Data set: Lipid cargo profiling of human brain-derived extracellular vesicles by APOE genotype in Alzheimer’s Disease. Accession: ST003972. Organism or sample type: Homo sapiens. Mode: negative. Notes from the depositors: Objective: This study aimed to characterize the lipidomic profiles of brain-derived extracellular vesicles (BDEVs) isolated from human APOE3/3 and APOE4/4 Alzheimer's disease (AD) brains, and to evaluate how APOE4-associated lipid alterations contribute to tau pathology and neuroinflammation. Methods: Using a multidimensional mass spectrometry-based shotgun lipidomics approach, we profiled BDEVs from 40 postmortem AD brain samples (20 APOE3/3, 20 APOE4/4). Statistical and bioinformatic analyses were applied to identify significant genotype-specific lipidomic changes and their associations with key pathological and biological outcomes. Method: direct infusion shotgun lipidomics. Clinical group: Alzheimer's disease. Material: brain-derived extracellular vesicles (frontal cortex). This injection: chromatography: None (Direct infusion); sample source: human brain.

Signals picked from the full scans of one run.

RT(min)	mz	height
1.75	796.563	3.3e5
1.75	699.608	1.1e5
1.75	860.539	1.0e5
1.75	556.305	9.6e4
1.75	833.649	9.6e4
1.76	874.675	1.4e5
1.76	878.668	1.1e5
1.76	909.642	1.1e5
1.76	835.648	1.1e5
1.76	830.593	1.0e5
1.76	639.513	9.8e4
1.76	754.517	9.5e4
1.77	578.276	1.1e5
1.77	742.334	9.2e4
1.77	908.944	9.1e4
1.78	836.620	1.6e5
1.78	701.495	1.0e5
1.79	843.632	1.3e5
1.79	698.624	9.9e4
1.79	799.566	9.8e4
1.80	742.499	1.2e5
1.80	804.517	1.1e5
1.80	599.529	1.2e5
1.80	842.935	1.1e5
1.80	681.525	1.0e5
1.81	762.507	1.1e5
1.81	703.507	1.0e5
1.83	737.511	1.1e5
1.83	727.493	1.0e5
1.85	931.639	9.1e4
1.86	850.667	1.1e5
1.86	752.560	1.1e5
1.86	755.580	9.6e4
1.86	805.544	9.2e4
1.88	698.472	1.1e5
1.89	619.919	9.6e4
1.91	822.563	2.2e5
1.91	830.521	1.0e5
1.94	683.503	9.9e4
1.95	700.602	9.1e4
1.98	745.523	9.6e4
2.01	826.561	1.1e5
2.01	700.989	1.0e5
2.03	796.563	2.7e5
2.03	850.649	1.6e5
2.03	772.523	1.6e5
2.03	782.569	1.1e5
2.03	949.531	1.0e5
2.03	851.529	9.8e4
2.04	742.498	1.1e5
2.04	958.942	9.3e4
2.05	792.555	1.4e5
2.07	672.589	9.5e4
2.10	806.533	1.1e5
2.10	797.534	1.1e5
2.11	784.513	1.2e5
2.11	647.467	1.0e5
2.12	594.342	1.0e5
2.12	683.503	1.0e5
2.13	750.503	9.1e4
2.25	900.526	1.0e5
2.25	908.944	9.8e4
2.25	641.351	9.1e4
2.26	659.540	1.3e5
2.29	876.652	1.0e5
2.30	842.953	9.8e4
2.30	762.507	9.3e4
2.30	823.566	9.2e4
2.31	797.567	2.4e5
2.31	589.498	1.5e5
2.31	764.538	1.4e5
2.31	906.661	1.2e5
2.31	943.805	1.1e5
2.31	703.507	1.1e5
2.31	832.515	1.1e5
2.31	949.530	1.1e5
2.31	570.466	1.1e5
2.31	811.570	1.0e5
2.31	728.526	1.0e5
2.31	841.537	1.0e5
2.31	856.645	9.1e4
2.32	796.516	1.5e5
2.32	643.556	1.0e5
2.32	860.539	9.7e4
2.33	796.563	2.5e5
2.33	764.561	1.8e5
2.33	742.498	1.3e5
2.33	737.511	1.2e5
2.33	878.667	1.2e5
2.33	835.647	9.8e4
2.34	852.506	1.6e5
2.34	823.533	1.2e5
2.34	737.538	6.6e5
2.34	824.576	4.6e5
2.34	863.640	3.6e5
2.34	875.659	3.3e5
2.34	847.664	2.9e5
2.34	763.570	2.9e5
2.34	845.568	1.7e5
2.34	818.549	1.5e5
2.34	818.629	1.4e5
2.34	830.630	1.2e5
2.34	752.561	1.2e5
2.34	833.649	1.1e5
2.34	819.616	1.1e5
2.34	781.538	1.0e5
2.34	880.611	1.0e5
2.34	837.624	9.6e4
2.34	769.572	9.5e4
2.34	931.639	9.2e4
2.35	727.493	1.5e5
2.35	772.523	1.4e5
2.35	860.674	1.3e5
2.35	813.585	1.2e5
2.35	681.525	1.2e5
2.35	799.566	1.1e5
2.37	699.608	1.0e5
2.37	660.524	9.9e4
2.37	878.632	9.5e4
2.38	698.472	1.4e5
2.38	909.642	1.1e5
2.38	899.531	9.7e4
2.39	698.624	1.4e5
2.39	756.519	1.0e5
2.40	858.626	1.8e5
2.40	792.555	1.3e5
2.40	630.208	1.2e5
2.40	669.580	1.2e5
2.40	919.676	1.2e5
2.40	782.570	1.1e5
2.40	900.527	1.1e5
2.40	746.510	1.1e5
2.40	647.466	1.0e5
2.40	870.624	9.6e4
2.40	742.334	9.2e4
2.41	712.619	1.1e5
2.41	958.942	1.0e5
2.41	755.580	1.0e5
2.41	619.918	9.6e4
2.41	819.538	1.2e5
2.41	752.560	1.1e5
2.42	698.974	9.2e4
2.44	868.952	1.1e5
2.45	781.538	1.1e5
2.47	918.836	1.2e5
2.50	659.948	1.3e5
2.50	728.526	1.0e5
2.50	876.653	9.3e4
2.51	709.945	1.1e5
2.51	692.944	1.0e5
2.52	796.562	2.0e5
2.52	699.608	1.1e5
2.52	742.498	1.0e5
2.52	804.518	9.9e4
2.53	682.509	1.2e5
2.54	784.514	1.1e5
2.54	949.531	1.0e5
2.55	725.514	1.1e5
2.55	904.951	1.0e5
2.55	674.269	1.0e5
2.55	878.669	9.3e4
2.55	698.624	9.1e4
2.57	749.533	1.7e5
2.57	743.488	1.4e5
2.57	762.507	1.2e5
2.57	827.522	1.1e5
2.57	701.997	9.9e4
2.58	772.523	1.7e5
2.58	628.480	9.7e4
2.58	988.846	9.3e4
2.59	919.676	1.1e5
2.63	752.560	9.5e4
2.64	652.480	1.1e5
2.64	812.509	1.0e5
2.64	798.566	1.0e5
2.65	722.514	1.0e5
2.66	784.513	1.1e5
2.66	619.918	1.1e5
2.66	909.642	1.0e5
2.67	698.472	1.2e5
2.67	908.945	1.1e5
2.67	880.612	1.1e5
2.67	657.506	1.1e5
2.67	731.488	9.4e4
2.68	742.498	1.0e5
2.71	796.563	1.3e5
2.75	562.315	1.3e5
2.75	728.526	9.3e4
2.76	792.938	1.2e5
2.76	710.953	9.9e4
2.77	634.337	9.7e4
2.80	850.649	1.6e5
2.80	749.533	1.6e5
2.80	752.560	1.4e5
2.80	752.501	1.3e5
2.80	657.505	1.1e5
2.80	700.602	1.1e5
2.80	874.675	1.0e5
2.80	838.598	9.9e4
2.80	720.861	9.1e4
